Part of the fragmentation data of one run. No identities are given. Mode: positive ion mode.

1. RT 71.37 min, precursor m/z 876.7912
peak_mz: 549.5669, relInt: 2.79
peak_mz: 551.5165, relInt: 8.51
peak_mz: 575.5619, relInt: 26.76
peak_mz: 577.5735, relInt: 100.00
peak_mz: 578.2207, relInt: 2.42
peak_mz: 579.5569, relInt: 28.49
peak_mz: 603.5640, relInt: 66.46
peak_mz: 605.5944, relInt: 11.22
peak_mz: 859.9073, relInt: 16.15

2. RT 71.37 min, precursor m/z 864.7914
peak_mz: 95.0844, relInt: 26.83
peak_mz: 97.0999, relInt: 15.31
peak_mz: 109.0998, relInt: 21.63
peak_mz: 111.1154, relInt: 8.77
peak_mz: 121.0996, relInt: 6.62
peak_mz: 123.1153, relInt: 13.26
peak_mz: 135.1151, relInt: 6.61
peak_mz: 137.1306, relInt: 5.95
peak_mz: 151.1459, relInt: 2.97
peak_mz: 165.1618, relInt: 3.39
peak_mz: 239.2333, relInt: 10.86
peak_mz: 247.2388, relInt: 3.03
peak_mz: 265.2492, relInt: 14.17
peak_mz: 313.2703, relInt: 3.01
peak_mz: 327.2867, relInt: 3.04
peak_mz: 537.4812, relInt: 8.51
peak_mz: 551.4952, relInt: 10.69
peak_mz: 563.4945, relInt: 11.24
peak_mz: 565.5110, relInt: 90.04
peak_mz: 577.5105, relInt: 88.77
peak_mz: 591.5256, relInt: 100.00
peak_mz: 605.5407, relInt: 12.08

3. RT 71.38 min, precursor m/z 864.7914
peak_mz: 375.2810, relInt: 34.57
peak_mz: 424.8524, relInt: 8.62
peak_mz: 457.6511, relInt: 14.69
peak_mz: 481.4645, relInt: 11.89
peak_mz: 527.6664, relInt: 46.36
peak_mz: 534.8318, relInt: 29.20
peak_mz: 537.4390, relInt: 10.15
peak_mz: 552.4401, relInt: 21.12
peak_mz: 558.6132, relInt: 27.10
peak_mz: 564.5918, relInt: 34.13
peak_mz: 565.5682, relInt: 98.08
peak_mz: 591.5939, relInt: 53.20
peak_mz: 605.7211, relInt: 19.96
peak_mz: 609.5918, relInt: 18.74
peak_mz: 623.8444, relInt: 58.95
peak_mz: 635.3937, relInt: 14.42
peak_mz: 773.7694, relInt: 43.05
peak_mz: 818.4188, relInt: 12.05
peak_mz: 825.9231, relInt: 12.29
peak_mz: 834.6057, relInt: 28.16
peak_mz: 847.5470, relInt: 100.00

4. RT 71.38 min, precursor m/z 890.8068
peak_mz: 95.0845, relInt: 25.17
peak_mz: 97.1002, relInt: 15.14
peak_mz: 109.1000, relInt: 19.92
peak_mz: 111.1156, relInt: 7.14
peak_mz: 121.0998, relInt: 11.87
peak_mz: 123.1154, relInt: 10.21
peak_mz: 135.1151, relInt: 10.83
peak_mz: 149.1307, relInt: 6.73
peak_mz: 265.2493, relInt: 18.66
peak_mz: 266.2528, relInt: 7.60
peak_mz: 293.2227, relInt: 11.90
peak_mz: 311.2330, relInt: 40.72
peak_mz: 339.2849, relInt: 6.23
peak_mz: 564.4990, relInt: 7.98
peak_mz: 577.5106, relInt: 11.49
peak_mz: 578.5148, relInt: 20.94
peak_mz: 591.5269, relInt: 51.37
peak_mz: 592.5304, relInt: 100.00
peak_mz: 603.5277, relInt: 15.32
peak_mz: 604.5308, relInt: 38.43
peak_mz: 617.5428, relInt: 9.24
peak_mz: 618.5458, relInt: 20.34

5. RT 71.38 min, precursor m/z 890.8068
peak_mz: 213.2012, relInt: 2.15
peak_mz: 283.2140, relInt: 2.94
peak_mz: 293.2577, relInt: 6.77
peak_mz: 311.2556, relInt: 28.00
peak_mz: 339.3419, relInt: 5.07
peak_mz: 535.6300, relInt: 4.91
peak_mz: 563.6636, relInt: 100.00
peak_mz: 564.6576, relInt: 4.40
peak_mz: 565.5431, relInt: 2.41
peak_mz: 575.5621, relInt: 2.48
peak_mz: 591.6095, relInt: 2.63
peak_mz: 592.6583, relInt: 5.69
peak_mz: 603.6802, relInt: 2.72
peak_mz: 609.5768, relInt: 29.37
peak_mz: 618.7760, relInt: 4.30
peak_mz: 631.6836, relInt: 2.32
peak_mz: 635.6498, relInt: 6.14
peak_mz: 637.7010, relInt: 2.17
peak_mz: 649.6930, relInt: 16.37
peak_mz: 651.6034, relInt: 9.62
peak_mz: 873.9440, relInt: 10.55
peak_mz: 874.8821, relInt: 3.78

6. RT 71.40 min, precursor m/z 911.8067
peak_mz: 93.0687, relInt: 21.69
peak_mz: 95.0844, relInt: 100.00
peak_mz: 97.1000, relInt: 35.91
peak_mz: 105.0685, relInt: 13.01
peak_mz: 107.0842, relInt: 24.04
peak_mz: 109.0998, relInt: 69.68
peak_mz: 111.1155, relInt: 14.48
peak_mz: 119.0841, relInt: 19.41
peak_mz: 121.0997, relInt: 47.34
peak_mz: 123.1153, relInt: 34.74
peak_mz: 133.0993, relInt: 18.54
peak_mz: 135.1150, relInt: 35.94
peak_mz: 137.1305, relInt: 22.01
peak_mz: 145.0991, relInt: 13.59
peak_mz: 147.1150, relInt: 16.59
peak_mz: 149.1303, relInt: 26.81
peak_mz: 163.1456, relInt: 14.58
peak_mz: 184.0707, relInt: 43.14
peak_mz: 289.2492, relInt: 22.50
peak_mz: 555.5070, relInt: 14.03
peak_mz: 571.5009, relInt: 14.54
peak_mz: 573.5131, relInt: 15.34

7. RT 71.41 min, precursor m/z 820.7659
peak_mz: 184.1676, relInt: 46.37
peak_mz: 307.2570, relInt: 17.53
peak_mz: 412.4738, relInt: 18.54
peak_mz: 448.2828, relInt: 9.96
peak_mz: 450.2873, relInt: 13.38
peak_mz: 465.8062, relInt: 12.38
peak_mz: 505.6669, relInt: 14.13
peak_mz: 521.5899, relInt: 12.50
peak_mz: 549.6368, relInt: 24.07
peak_mz: 627.5260, relInt: 11.14
peak_mz: 635.4288, relInt: 11.07
peak_mz: 637.5990, relInt: 9.88
peak_mz: 672.9746, relInt: 15.57
peak_mz: 674.7864, relInt: 18.84
peak_mz: 682.9592, relInt: 21.03
peak_mz: 696.7002, relInt: 21.00
peak_mz: 761.4271, relInt: 16.10
peak_mz: 774.5602, relInt: 27.96
peak_mz: 784.9788, relInt: 10.39
peak_mz: 788.9337, relInt: 100.00
peak_mz: 802.5485, relInt: 54.85
peak_mz: 803.8354, relInt: 20.33

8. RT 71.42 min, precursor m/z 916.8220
peak_mz: 95.0844, relInt: 18.35
peak_mz: 97.1001, relInt: 9.76
peak_mz: 109.0999, relInt: 12.82
peak_mz: 111.1155, relInt: 4.93
peak_mz: 121.0996, relInt: 9.63
peak_mz: 123.1153, relInt: 6.89
peak_mz: 135.1151, relInt: 11.36
peak_mz: 137.1306, relInt: 3.69
peak_mz: 149.1304, relInt: 6.95
peak_mz: 151.1464, relInt: 2.70
peak_mz: 163.1461, relInt: 2.86
peak_mz: 247.2387, relInt: 5.74
peak_mz: 265.2491, relInt: 20.40
peak_mz: 279.2650, relInt: 7.35
peak_mz: 339.2850, relInt: 4.41
peak_mz: 589.5103, relInt: 12.47
peak_mz: 591.5245, relInt: 4.92
peak_mz: 603.5261, relInt: 47.31
peak_mz: 617.5421, relInt: 100.00
peak_mz: 619.5579, relInt: 4.09
peak_mz: 629.5429, relInt: 4.57
peak_mz: 631.5570, relInt: 8.19

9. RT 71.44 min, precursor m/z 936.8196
peak_mz: 95.0840, relInt: 6.40
peak_mz: 95.8549, relInt: 5.65
peak_mz: 153.8799, relInt: 4.41
peak_mz: 184.0706, relInt: 100.00
peak_mz: 185.0740, relInt: 16.80
peak_mz: 311.2894, relInt: 8.65
peak_mz: 363.3596, relInt: 5.67
peak_mz: 365.8211, relInt: 5.18
peak_mz: 422.7054, relInt: 4.94
peak_mz: 558.6996, relInt: 4.73
peak_mz: 604.4441, relInt: 5.07
peak_mz: 725.3101, relInt: 4.82
peak_mz: 851.2990, relInt: 5.45
peak_mz: 866.2047, relInt: 5.03
peak_mz: 932.5504, relInt: 5.02

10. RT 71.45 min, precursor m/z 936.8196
peak_mz: 587.5409, relInt: 4.99
peak_mz: 589.6588, relInt: 17.58
peak_mz: 590.6574, relInt: 13.31
peak_mz: 591.6411, relInt: 11.55
peak_mz: 624.7014, relInt: 5.21
peak_mz: 625.5866, relInt: 8.28
peak_mz: 626.5233, relInt: 11.40
peak_mz: 628.7629, relInt: 5.67
peak_mz: 629.6648, relInt: 8.06
peak_mz: 637.7124, relInt: 9.76
peak_mz: 641.6004, relInt: 5.80
peak_mz: 650.6700, relInt: 7.22
peak_mz: 651.5690, relInt: 18.98
peak_mz: 652.6306, relInt: 15.48
peak_mz: 653.5549, relInt: 34.79
peak_mz: 654.6834, relInt: 8.07
peak_mz: 655.6470, relInt: 10.08
peak_mz: 679.7354, relInt: 11.61
peak_mz: 878.0129, relInt: 4.95
peak_mz: 918.9674, relInt: 17.01
peak_mz: 919.9476, relInt: 100.00
peak_mz: 936.8270, relInt: 79.74

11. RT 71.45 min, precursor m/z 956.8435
peak_mz: 93.0688, relInt: 27.20
peak_mz: 95.0844, relInt: 99.90
peak_mz: 97.1000, relInt: 30.52
peak_mz: 107.0843, relInt: 27.95
peak_mz: 109.0999, relInt: 63.28
peak_mz: 121.0996, relInt: 56.59
peak_mz: 123.1153, relInt: 32.57
peak_mz: 135.1150, relInt: 46.14
peak_mz: 149.1304, relInt: 24.41
peak_mz: 265.2495, relInt: 24.16
peak_mz: 603.5224, relInt: 25.44
peak_mz: 628.5282, relInt: 35.91
peak_mz: 629.5337, relInt: 38.99
peak_mz: 630.5456, relInt: 29.76
peak_mz: 631.5504, relInt: 41.55
peak_mz: 632.5604, relInt: 27.29
peak_mz: 633.5651, relInt: 29.22
peak_mz: 655.5520, relInt: 27.22
peak_mz: 656.5593, relInt: 70.12
peak_mz: 657.5641, relInt: 100.00
peak_mz: 658.5753, relInt: 34.67
peak_mz: 659.5796, relInt: 47.41

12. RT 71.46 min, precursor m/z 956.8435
peak_mz: 577.6141, relInt: 2.97
peak_mz: 578.7086, relInt: 3.33
peak_mz: 603.6949, relInt: 4.04
peak_mz: 604.6555, relInt: 4.90
peak_mz: 605.6530, relInt: 4.22
peak_mz: 627.6362, relInt: 5.81
peak_mz: 628.6063, relInt: 6.54
peak_mz: 629.6654, relInt: 8.12
peak_mz: 630.6876, relInt: 4.24
peak_mz: 631.6021, relInt: 8.46
peak_mz: 632.7410, relInt: 5.77
peak_mz: 633.6755, relInt: 4.56
peak_mz: 655.6119, relInt: 4.97
peak_mz: 656.6591, relInt: 14.26
peak_mz: 657.6479, relInt: 23.02
peak_mz: 658.6664, relInt: 5.73
peak_mz: 659.7274, relInt: 6.07
peak_mz: 673.6370, relInt: 3.53
peak_mz: 682.7834, relInt: 4.82
peak_mz: 921.9073, relInt: 10.15
peak_mz: 939.1228, relInt: 9.80
peak_mz: 939.9381, relInt: 100.00

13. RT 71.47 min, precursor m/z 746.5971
peak_mz: 183.9996, relInt: 100.00
peak_mz: 547.3782, relInt: 2.67
peak_mz: 605.5988, relInt: 12.59
peak_mz: 727.8701, relInt: 2.79
peak_mz: 728.8271, relInt: 3.26
peak_mz: 729.6499, relInt: 4.34

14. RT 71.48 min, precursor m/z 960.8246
peak_mz: 599.6125, relInt: 20.49
peak_mz: 600.5457, relInt: 8.89
peak_mz: 621.5052, relInt: 12.21
peak_mz: 623.6502, relInt: 10.17
peak_mz: 625.6047, relInt: 26.52
peak_mz: 626.6860, relInt: 12.88
peak_mz: 627.6404, relInt: 10.88
peak_mz: 649.6326, relInt: 32.72
peak_mz: 650.6140, relInt: 20.66
peak_mz: 651.6656, relInt: 32.99
peak_mz: 652.7042, relInt: 19.04
peak_mz: 653.6271, relInt: 29.53
peak_mz: 654.6962, relInt: 20.99
peak_mz: 655.7344, relInt: 14.98
peak_mz: 675.6428, relInt: 16.38
peak_mz: 677.6123, relInt: 100.00
peak_mz: 678.6119, relInt: 55.69
peak_mz: 679.6201, relInt: 38.95
peak_mz: 680.7037, relInt: 15.72
peak_mz: 703.5610, relInt: 13.46
peak_mz: 704.6693, relInt: 18.52
peak_mz: 943.9325, relInt: 27.95

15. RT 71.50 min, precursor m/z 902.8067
peak_mz: 93.0688, relInt: 8.51
peak_mz: 95.0844, relInt: 36.40
peak_mz: 97.1001, relInt: 15.16
peak_mz: 107.0843, relInt: 9.86
peak_mz: 109.0998, relInt: 27.64
peak_mz: 121.0996, relInt: 19.15
peak_mz: 123.1154, relInt: 15.80
peak_mz: 135.1150, relInt: 18.38
peak_mz: 137.1308, relInt: 9.01
peak_mz: 149.1301, relInt: 9.62
peak_mz: 239.2333, relInt: 8.83
peak_mz: 265.2491, relInt: 20.87
peak_mz: 289.2490, relInt: 8.80
peak_mz: 313.2702, relInt: 9.36
peak_mz: 339.2852, relInt: 13.49
peak_mz: 575.4939, relInt: 13.06
peak_mz: 577.5097, relInt: 32.79
peak_mz: 579.5270, relInt: 32.47
peak_mz: 601.5110, relInt: 65.58
peak_mz: 603.5262, relInt: 100.00
peak_mz: 605.5424, relInt: 48.61
peak_mz: 629.5417, relInt: 53.12

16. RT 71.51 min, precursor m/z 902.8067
peak_mz: 289.3151, relInt: 5.93
peak_mz: 313.3365, relInt: 2.93
peak_mz: 551.5640, relInt: 4.59
peak_mz: 575.5232, relInt: 15.15
peak_mz: 577.5374, relInt: 45.31
peak_mz: 579.5922, relInt: 28.05
peak_mz: 601.5563, relInt: 68.12
peak_mz: 602.9558, relInt: 5.66
peak_mz: 603.6045, relInt: 100.00
peak_mz: 604.6687, relInt: 4.60
peak_mz: 605.6080, relInt: 40.04
peak_mz: 629.6417, relInt: 61.72
peak_mz: 631.7433, relInt: 4.72
peak_mz: 867.8794, relInt: 18.52
peak_mz: 885.7761, relInt: 87.79
peak_mz: 886.4100, relInt: 2.33

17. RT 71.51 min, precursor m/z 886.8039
peak_mz: 510.8683, relInt: 6.53
peak_mz: 528.7383, relInt: 8.45
peak_mz: 555.4227, relInt: 11.88
peak_mz: 574.6646, relInt: 14.17
peak_mz: 579.6375, relInt: 14.11
peak_mz: 580.6431, relInt: 8.22
peak_mz: 601.4719, relInt: 51.61
peak_mz: 602.5092, relInt: 66.75
peak_mz: 603.5564, relInt: 18.13
peak_mz: 604.4916, relInt: 23.88
peak_mz: 605.6276, relInt: 12.76
peak_mz: 617.4612, relInt: 8.36
peak_mz: 618.7253, relInt: 10.09
peak_mz: 629.6526, relInt: 37.18
peak_mz: 630.4912, relInt: 26.86
peak_mz: 728.7684, relInt: 7.37
peak_mz: 733.7482, relInt: 8.18
peak_mz: 775.0709, relInt: 8.48
peak_mz: 802.8627, relInt: 13.51
peak_mz: 817.3745, relInt: 9.51
peak_mz: 868.7909, relInt: 100.00
peak_mz: 871.0258, relInt: 8.37

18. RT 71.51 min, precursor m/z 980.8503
peak_mz: 93.0687, relInt: 23.08
peak_mz: 95.0844, relInt: 65.48
peak_mz: 97.1000, relInt: 19.35
peak_mz: 105.0685, relInt: 15.86
peak_mz: 107.0842, relInt: 20.31
peak_mz: 109.0999, relInt: 47.29
peak_mz: 119.0841, relInt: 16.35
peak_mz: 121.0996, relInt: 54.00
peak_mz: 123.1154, relInt: 26.46
peak_mz: 133.0995, relInt: 16.13
peak_mz: 135.1150, relInt: 39.62
peak_mz: 149.1305, relInt: 21.72
peak_mz: 265.2491, relInt: 31.30
peak_mz: 339.2846, relInt: 15.72
peak_mz: 343.2948, relInt: 17.68
peak_mz: 599.4941, relInt: 16.19
peak_mz: 603.5263, relInt: 55.57
peak_mz: 631.5568, relInt: 32.28
peak_mz: 653.5405, relInt: 26.56
peak_mz: 655.5553, relInt: 14.69
peak_mz: 681.5721, relInt: 100.00
peak_mz: 683.5886, relInt: 38.31

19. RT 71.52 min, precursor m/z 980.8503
peak_mz: 574.6089, relInt: 3.62
peak_mz: 575.6125, relInt: 4.04
peak_mz: 599.6460, relInt: 3.27
peak_mz: 601.5747, relInt: 4.00
peak_mz: 603.6769, relInt: 11.44
peak_mz: 627.7432, relInt: 2.28
peak_mz: 629.5900, relInt: 3.03
peak_mz: 631.6390, relInt: 11.07
peak_mz: 633.7365, relInt: 2.27
peak_mz: 634.7892, relInt: 3.53
peak_mz: 635.6261, relInt: 2.77
peak_mz: 653.6119, relInt: 6.85
peak_mz: 655.7150, relInt: 4.38
peak_mz: 657.6068, relInt: 2.58
peak_mz: 673.7924, relInt: 2.25
peak_mz: 681.5880, relInt: 24.32
peak_mz: 683.6620, relInt: 9.39
peak_mz: 707.6278, relInt: 2.18
peak_mz: 709.6899, relInt: 2.08
peak_mz: 945.9220, relInt: 5.54
peak_mz: 961.9827, relInt: 2.44
peak_mz: 963.8214, relInt: 100.00

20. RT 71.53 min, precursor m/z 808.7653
peak_mz: 95.0842, relInt: 6.50
peak_mz: 110.0474, relInt: 5.15
peak_mz: 146.9791, relInt: 7.37
peak_mz: 181.2037, relInt: 4.93
peak_mz: 183.0080, relInt: 4.15
peak_mz: 184.0706, relInt: 100.00
peak_mz: 185.0732, relInt: 8.62
peak_mz: 186.0748, relInt: 12.89
peak_mz: 226.9140, relInt: 4.61
peak_mz: 237.2632, relInt: 4.85
peak_mz: 254.9337, relInt: 5.13
peak_mz: 296.7383, relInt: 4.28
peak_mz: 312.1007, relInt: 5.40
peak_mz: 386.3642, relInt: 4.93
peak_mz: 398.3028, relInt: 4.59
peak_mz: 580.3955, relInt: 4.24
peak_mz: 743.1630, relInt: 4.60

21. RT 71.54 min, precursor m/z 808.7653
peak_mz: 184.0151, relInt: 52.91
peak_mz: 260.1230, relInt: 17.53
peak_mz: 309.2816, relInt: 13.03
peak_mz: 313.3893, relInt: 19.88
peak_mz: 400.4717, relInt: 14.18
peak_mz: 448.4614, relInt: 10.60
peak_mz: 523.5890, relInt: 13.41
peak_mz: 535.4017, relInt: 14.49
peak_mz: 537.6140, relInt: 13.67
peak_mz: 549.5105, relInt: 39.95
peak_mz: 591.9525, relInt: 17.06
peak_mz: 625.6023, relInt: 21.95
peak_mz: 638.8899, relInt: 17.75
peak_mz: 646.7001, relInt: 19.14
peak_mz: 657.7288, relInt: 27.18
peak_mz: 696.5930, relInt: 20.10
peak_mz: 713.0651, relInt: 18.17
peak_mz: 748.5082, relInt: 18.07
peak_mz: 749.5625, relInt: 100.00
peak_mz: 766.7388, relInt: 33.32
peak_mz: 790.8430, relInt: 94.56
peak_mz: 791.8547, relInt: 92.86

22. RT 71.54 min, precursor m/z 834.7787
peak_mz: 121.8564, relInt: 3.17
peak_mz: 184.0709, relInt: 100.00
peak_mz: 185.0746, relInt: 24.60
peak_mz: 186.0750, relInt: 29.47
peak_mz: 187.0795, relInt: 4.82
peak_mz: 203.1455, relInt: 3.11
peak_mz: 207.9902, relInt: 3.57
peak_mz: 227.8871, relInt: 3.05
peak_mz: 278.7374, relInt: 2.81
peak_mz: 279.1171, relInt: 3.03
peak_mz: 301.2394, relInt: 3.09
peak_mz: 380.1240, relInt: 3.26
peak_mz: 390.2867, relInt: 2.96
peak_mz: 398.9882, relInt: 5.83
peak_mz: 449.0797, relInt: 3.02
peak_mz: 484.7075, relInt: 2.77
peak_mz: 521.2307, relInt: 2.91
peak_mz: 534.7577, relInt: 3.35
peak_mz: 673.3636, relInt: 2.96
peak_mz: 707.6276, relInt: 2.90
peak_mz: 714.4099, relInt: 3.14
peak_mz: 817.6591, relInt: 3.90

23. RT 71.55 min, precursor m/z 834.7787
peak_mz: 183.9886, relInt: 34.84
peak_mz: 263.2849, relInt: 33.54
peak_mz: 527.2563, relInt: 26.93
peak_mz: 535.5565, relInt: 48.19
peak_mz: 536.5142, relInt: 49.34
peak_mz: 537.4130, relInt: 37.87
peak_mz: 547.4228, relInt: 23.96
peak_mz: 552.8331, relInt: 44.73
peak_mz: 562.0112, relInt: 44.26
peak_mz: 563.5574, relInt: 51.19
peak_mz: 570.9646, relInt: 30.09
peak_mz: 577.4420, relInt: 38.60
peak_mz: 578.5138, relInt: 100.00
peak_mz: 581.4941, relInt: 35.79
peak_mz: 582.9628, relInt: 26.57
peak_mz: 605.7120, relInt: 23.85
peak_mz: 652.4749, relInt: 28.66
peak_mz: 732.6731, relInt: 22.64
peak_mz: 763.7489, relInt: 21.49
peak_mz: 776.3235, relInt: 48.88
peak_mz: 816.9152, relInt: 65.99
peak_mz: 817.9138, relInt: 99.93

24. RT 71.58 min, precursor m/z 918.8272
peak_mz: 95.0844, relInt: 35.60
peak_mz: 96.0877, relInt: 9.78
peak_mz: 97.1000, relInt: 18.64
peak_mz: 109.0998, relInt: 26.98
peak_mz: 111.1157, relInt: 10.88
peak_mz: 121.0996, relInt: 18.41
peak_mz: 123.1154, relInt: 11.91
peak_mz: 135.1150, relInt: 17.55
peak_mz: 149.1302, relInt: 9.77
peak_mz: 184.0707, relInt: 14.77
peak_mz: 265.2498, relInt: 17.68
peak_mz: 266.2527, relInt: 13.68
peak_mz: 590.5148, relInt: 13.65
peak_mz: 591.5158, relInt: 12.41
peak_mz: 603.5261, relInt: 14.11
peak_mz: 604.5298, relInt: 42.38
peak_mz: 605.5325, relInt: 46.44
peak_mz: 617.5416, relInt: 24.00
peak_mz: 618.5449, relInt: 82.18
peak_mz: 619.5480, relInt: 100.00
peak_mz: 632.5560, relInt: 10.38
peak_mz: 633.5648, relInt: 13.62

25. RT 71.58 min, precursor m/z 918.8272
peak_mz: 589.6001, relInt: 6.62
peak_mz: 590.6406, relInt: 14.44
peak_mz: 591.6667, relInt: 25.46
peak_mz: 592.7152, relInt: 5.66
peak_mz: 593.6279, relInt: 5.82
peak_mz: 603.5894, relInt: 17.04
peak_mz: 604.5778, relInt: 46.81
peak_mz: 605.5912, relInt: 41.06
peak_mz: 606.5690, relInt: 5.61
peak_mz: 617.7122, relInt: 25.72
peak_mz: 618.7313, relInt: 85.41
peak_mz: 619.6360, relInt: 100.00
peak_mz: 620.8981, relInt: 7.05
peak_mz: 621.7454, relInt: 5.82
peak_mz: 631.6162, relInt: 8.71
peak_mz: 632.7849, relInt: 10.83
peak_mz: 633.6735, relInt: 12.91
peak_mz: 634.6200, relInt: 6.77
peak_mz: 635.7897, relInt: 7.05
peak_mz: 644.7283, relInt: 8.24
peak_mz: 645.7433, relInt: 11.38
peak_mz: 901.9403, relInt: 81.55

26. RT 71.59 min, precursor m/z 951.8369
peak_mz: 574.6649, relInt: 45.62
peak_mz: 605.6702, relInt: 21.96
peak_mz: 624.8220, relInt: 21.07
peak_mz: 630.7393, relInt: 43.08
peak_mz: 651.5492, relInt: 37.44
peak_mz: 652.7274, relInt: 23.23
peak_mz: 653.6270, relInt: 29.72
peak_mz: 654.7167, relInt: 19.51
peak_mz: 679.7368, relInt: 20.08
peak_mz: 694.7255, relInt: 20.24
peak_mz: 703.4763, relInt: 21.38
peak_mz: 767.0884, relInt: 21.34
peak_mz: 796.8961, relInt: 20.17
peak_mz: 809.8425, relInt: 21.05
peak_mz: 891.8721, relInt: 36.77
peak_mz: 893.6462, relInt: 53.48
peak_mz: 915.4376, relInt: 27.79
peak_mz: 916.9365, relInt: 46.74
peak_mz: 925.4990, relInt: 24.93
peak_mz: 933.1852, relInt: 100.00
peak_mz: 934.1931, relInt: 70.28
peak_mz: 935.0299, relInt: 28.48

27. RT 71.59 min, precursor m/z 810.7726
peak_mz: 184.0633, relInt: 11.79
peak_mz: 509.4619, relInt: 9.58
peak_mz: 523.5847, relInt: 26.03
peak_mz: 536.6078, relInt: 10.27
peak_mz: 537.5305, relInt: 100.00
peak_mz: 538.5017, relInt: 6.84
peak_mz: 550.5623, relInt: 8.44
peak_mz: 551.5173, relInt: 60.16
peak_mz: 561.5656, relInt: 4.35
peak_mz: 564.5900, relInt: 6.67
peak_mz: 565.5716, relInt: 23.29
peak_mz: 627.5238, relInt: 7.05
peak_mz: 630.7268, relInt: 9.89
peak_mz: 750.7159, relInt: 4.24
peak_mz: 751.5952, relInt: 27.83
peak_mz: 752.8292, relInt: 6.41
peak_mz: 775.3960, relInt: 4.88
peak_mz: 782.9614, relInt: 4.18
peak_mz: 789.3031, relInt: 3.96
peak_mz: 792.0298, relInt: 7.93
peak_mz: 793.1415, relInt: 45.00
peak_mz: 793.7688, relInt: 51.81

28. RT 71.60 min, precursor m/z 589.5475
peak_mz: 93.0687, relInt: 8.86
peak_mz: 95.0844, relInt: 44.53
peak_mz: 97.0640, relInt: 2.39
peak_mz: 97.1000, relInt: 100.00
peak_mz: 107.0841, relInt: 11.29
peak_mz: 109.0999, relInt: 26.56
peak_mz: 111.0793, relInt: 3.52
peak_mz: 111.1155, relInt: 39.87
peak_mz: 121.0995, relInt: 20.53
peak_mz: 123.1153, relInt: 10.77
peak_mz: 125.1308, relInt: 5.94
peak_mz: 135.1150, relInt: 16.49
peak_mz: 137.1305, relInt: 5.38
peak_mz: 149.1304, relInt: 6.65
peak_mz: 151.1459, relInt: 2.85
peak_mz: 153.1247, relInt: 2.90
peak_mz: 163.1460, relInt: 2.56
peak_mz: 191.1765, relInt: 2.69
peak_mz: 247.2380, relInt: 3.63
peak_mz: 265.2500, relInt: 3.18

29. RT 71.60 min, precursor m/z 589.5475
peak_mz: 135.0988, relInt: 14.23
peak_mz: 137.1142, relInt: 10.40
peak_mz: 149.1486, relInt: 11.74
peak_mz: 151.1606, relInt: 9.83
peak_mz: 163.0950, relInt: 12.70
peak_mz: 177.1682, relInt: 6.98
peak_mz: 191.1834, relInt: 7.24
peak_mz: 205.1661, relInt: 8.08
peak_mz: 219.2738, relInt: 7.52
peak_mz: 233.2161, relInt: 9.66
peak_mz: 247.2246, relInt: 9.25
peak_mz: 251.2344, relInt: 23.65
peak_mz: 265.2884, relInt: 26.88
peak_mz: 289.3515, relInt: 33.64
peak_mz: 307.2680, relInt: 100.00
peak_mz: 319.3530, relInt: 11.29
peak_mz: 321.3310, relInt: 8.06
peak_mz: 323.3226, relInt: 10.25
peak_mz: 333.3291, relInt: 7.31
peak_mz: 339.3693, relInt: 11.79
peak_mz: 515.5813, relInt: 9.54
peak_mz: 571.6292, relInt: 6.14

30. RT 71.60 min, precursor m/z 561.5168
peak_mz: 93.0687, relInt: 2.74
peak_mz: 95.0844, relInt: 26.86
peak_mz: 97.1001, relInt: 100.00
peak_mz: 107.0845, relInt: 4.08
peak_mz: 109.0999, relInt: 20.46
peak_mz: 111.1155, relInt: 55.81
peak_mz: 121.0997, relInt: 8.78
peak_mz: 123.1153, relInt: 13.43
peak_mz: 125.1309, relInt: 13.09
peak_mz: 135.1151, relInt: 10.02
peak_mz: 137.1308, relInt: 7.31
peak_mz: 149.1307, relInt: 4.72
peak_mz: 151.1462, relInt: 3.55
peak_mz: 163.1460, relInt: 4.10
peak_mz: 177.1617, relInt: 2.63
peak_mz: 191.1767, relInt: 2.19
peak_mz: 219.2082, relInt: 4.97
peak_mz: 237.2181, relInt: 7.26
peak_mz: 289.2854, relInt: 4.21
peak_mz: 295.2598, relInt: 3.87
peak_mz: 307.2950, relInt: 4.28
peak_mz: 561.5173, relInt: 47.97

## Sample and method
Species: Homo sapiens
Acquired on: LTQ Orbitrap Velos
This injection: strain: Calu-3; material: cultured lung cells, lipid extract; treatment: mock infection; method: lipidomics LC-MS/MS, positive mode, C18 column, LTQ Orbitrap Velos; time: 7 h; extract: MPLEx chloroform/methanol, organic phase (lipids)
Data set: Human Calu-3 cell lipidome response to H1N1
